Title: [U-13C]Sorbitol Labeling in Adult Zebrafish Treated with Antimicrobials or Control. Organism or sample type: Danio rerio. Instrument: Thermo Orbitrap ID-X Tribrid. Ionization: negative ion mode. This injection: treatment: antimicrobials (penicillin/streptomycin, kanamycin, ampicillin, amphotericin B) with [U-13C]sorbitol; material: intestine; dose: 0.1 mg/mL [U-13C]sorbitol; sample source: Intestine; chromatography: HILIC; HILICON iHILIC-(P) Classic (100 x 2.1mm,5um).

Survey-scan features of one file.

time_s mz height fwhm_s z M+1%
78 364.243 1.4e4 2 - -
79 251.201 6.5e4 4 - -
79 327.256 4.9e4 5 - -
79 228.204 3.0e4 5 - -
79 305.179 2.9e4 9 - -
79 270.252 2.1e4 4 - -
79 396.348 1.3e4 4 - -
79 584.476 1.2e4 4 - -
79 416.249 8.9e3 2 - -
79 174.956 8.9e3 3 - -
79 241.217 1.2e5 5 - -
79 460.237 1.1e5 7 - -
79 397.296 6.6e4 4 1 33
79 195.139 6.5e4 4 - -
79 385.260 5.8e4 4 - -
79 249.186 3.5e4 5 - -
79 428.248 2.6e4 5 - -
79 888.575 2.4e4 8 - -
79 179.107 2.2e4 7 - -
79 205.159 2.1e4 3 - -
79 276.205 2.1e4 2 - -
79 473.218 2.0e4 4 - -
79 303.145 1.8e4 4 - -
79 358.296 1.8e4 4 - -
79 382.296 1.7e4 3 - -
79 361.259 1.4e4 5 - -
79 317.213 1.2e4 4 - -
79 523.274 9.2e3 6 - -
80 365.270 8.1e4 6 - -
80 279.226 6.8e4 3 - -
80 211.134 3.4e4 5 - -
80 269.212 1.2e4 7 - -
80 426.232 8.2e4 7 1 28
80 327.147 3.8e4 6 - -
80 456.233 3.1e4 5 - -
80 297.243 2.3e4 7 - -
80 369.264 2.3e4 4 - -
80 227.201 1.7e5 5 - -
80 153.128 5.9e4 5 - -
80 402.232 5.2e4 6 1 31
80 404.247 5.0e4 5 - -
80 839.563 2.8e4 7 - -
80 304.159 2.2e4 7 - -
80 285.207 1.8e4 9 - -
80 392.248 1.8e4 6 - -
80 242.221 1.6e4 5 - -
80 314.143 1.6e4 3 - -
80 407.165 1.4e4 5 - -
80 893.610 1.4e4 4 - -
80 365.343 1.1e4 4 - -
80 342.174 8.5e3 4 - -
81 864.575 1.4e5 8 - -
81 327.222 9.6e4 6 - -
81 213.186 9.0e4 6 1 18
81 388.216 3.0e4 6 - -
81 866.586 2.9e4 7 - -
81 400.216 2.8e4 7 - -
81 482.186 2.7e4 5 - -
81 461.241 2.5e4 5 - -
81 225.149 1.7e4 7 - -
81 862.559 1.5e4 6 1 71
81 376.216 1.7e5 6 1 17
81 313.148 4.9e4 5 1 27
81 448.216 3.8e4 7 - -
81 290.143 3.7e4 5 - -
81 410.200 3.1e4 7 - -
81 295.227 2.5e4 8 - -
81 330.154 2.0e4 7 - -
81 239.201 1.8e4 6 - -
81 866.505 1.7e4 3 - -
81 292.158 1.7e4 4 - -
81 481.300 1.2e4 2 - -
82 468.242 1.6e5 7 - -
82 486.216 1.3e5 5 1 26
82 472.274 8.4e4 5 1 29
82 816.576 8.1e4 7 1 47
82 422.201 6.0e4 8 - -
82 838.560 5.6e4 6 - -
82 352.159 5.0e4 8 1 25
82 555.273 4.2e4 6 1 31
82 746.513 3.1e4 5 1 51
82 337.239 2.7e4 7 - -
82 840.575 2.3e4 5 1 54
82 577.374 1.8e4 6 - -
82 193.159 1.8e4 6 - -
82 391.236 1.8e4 6 - -
82 787.511 1.5e4 5 - -
82 307.155 1.5e4 7 - -
82 389.164 1.2e4 4 - -
82 165.041 1.2e4 5 - -
82 738.508 1.1e4 5 - -
82 400.180 1.2e5 6 1 20
82 762.508 9.8e4 6 1 53
82 398.201 9.0e4 9 1 25
82 865.579 8.9e4 8 - -
82 885.549 7.7e4 5 1 53
82 834.529 6.9e4 5 1 50
82 790.539 5.2e4 6 1 53
82 890.591 3.0e4 7 1 64
82 909.549 2.9e4 5 1 66
82 807.501 2.1e4 4 - -
82 842.591 1.9e4 8 1 80
82 269.139 1.4e4 9 - -
82 867.592 1.3e4 6 - -
82 289.111 1.2e4 4 - -
82 766.538 1.2e4 3 - -
82 197.154 1.1e4 8 - -
82 714.508 1.1e4 4 - -
82 374.201 1.7e5 5 1 17
82 386.201 5.9e4 5 1 25
82 883.533 5.6e4 5 1 74
82 633.437 3.3e4 4 1 45
82 881.518 3.3e4 5 - -
82 470.258 2.6e4 4 - -
82 525.289 2.5e4 6 - -
82 788.523 2.0e4 5 1 62
82 450.289 1.4e4 5 - -
82 860.538 1.1e4 3 - -
82 311.223 1.1e4 7 - -
82 94.559 8.2e3 2 - -
83 236.105 1.6e5 5 1 13
83 169.087 1.4e5 5 - -
83 432.206 1.3e5 5 1 23
83 635.453 7.9e4 7 1 43
83 299.132 5.8e4 5 - -
83 446.258 4.8e4 5 1 30
83 444.242 4.6e4 7 1 25
83 314.106 3.6e4 7 - -
83 587.359 2.8e4 3 - -
83 382.146 2.5e4 6 - -
83 358.133 2.4e4 7 - -
83 736.492 2.0e4 6 1 55
83 249.022 1.8e4 7 - -
83 73.295 1.7e4 5 - -
83 302.106 1.5e4 5 - -
83 855.503 1.5e4 4 - -
83 907.535 1.3e4 4 1 67
83 73.294 1.3e4 6 - -
83 699.521 7.5e3 4 - -
83 185.154 1.3e5 4 1 10
83 221.154 1.1e5 6 1 18
83 621.401 1.0e5 6 1 39
83 470.222 9.2e4 5 1 33
83 362.201 7.6e4 6 - -
83 364.216 5.1e4 5 1 33
83 286.202 2.7e4 4 - -
83 786.508 2.2e4 5 - -
83 423.204 1.6e4 9 - -
83 498.253 1.4e4 3 - -
84 360.185 1.3e5 5 1 16
84 372.185 1.3e5 7 1 24
84 466.227 1.2e5 6 - -
84 396.185 1.0e5 7 1 26
84 527.304 8.1e4 5 1 33
84 529.320 7.4e4 7 1 34
84 426.195 7.4e4 5 1 27
84 483.273 6.4e4 4 1 27
84 302.143 5.6e4 5 - -
84 220.147 4.4e4 6 - -
84 806.498 3.9e4 5 - -
84 621.437 3.7e4 6 - -
84 524.278 3.6e4 5 - -
84 297.170 2.5e4 7 - -
84 418.190 2.2e4 4 - -
84 464.211 1.9e4 5 - -
84 125.097 1.9e4 5 - -
84 119.037 1.9e4 2 - -
84 357.174 1.7e4 7 - -
84 861.549 1.6e4 5 - -
84 356.111 1.3e4 3 - -
84 430.227 1.3e4 6 - -
84 331.149 1.2e4 5 - -
84 382.169 1.2e4 5 - -
84 786.528 1.0e4 4 - -
84 355.264 8.3e3 3 - -
84 420.243 7.9e4 7 1 24
84 422.258 5.6e4 6 1 19
84 528.264 5.4e4 5 1 22
84 276.127 5.4e4 5 1 27
84 469.246 3.8e4 8 - -
84 354.115 3.2e4 4 - -
84 329.152 2.4e4 7 - -
84 288.127 2.2e4 6 - -
84 489.286 1.9e4 5 - -
84 303.091 1.8e4 9 - -
84 302.625 1.7e4 5 - -
84 882.522 1.7e4 4 - -
84 507.273 1.6e4 5 - -
84 324.128 1.4e4 8 - -
84 229.144 1.4e4 9 - -
84 130.087 1.3e4 7 - -
84 312.127 1.3e4 4 - -
84 859.533 1.3e4 4 - -
84 170.090 1.2e4 6 - -
84 209.154 8.3e3 3 - -
85 342.138 7.4e4 10 1 20
85 383.280 4.0e4 5 - -
85 228.070 1.8e4 5 - -
85 857.518 1.5e4 4 - -
85 283.235 1.0e4 3 - -
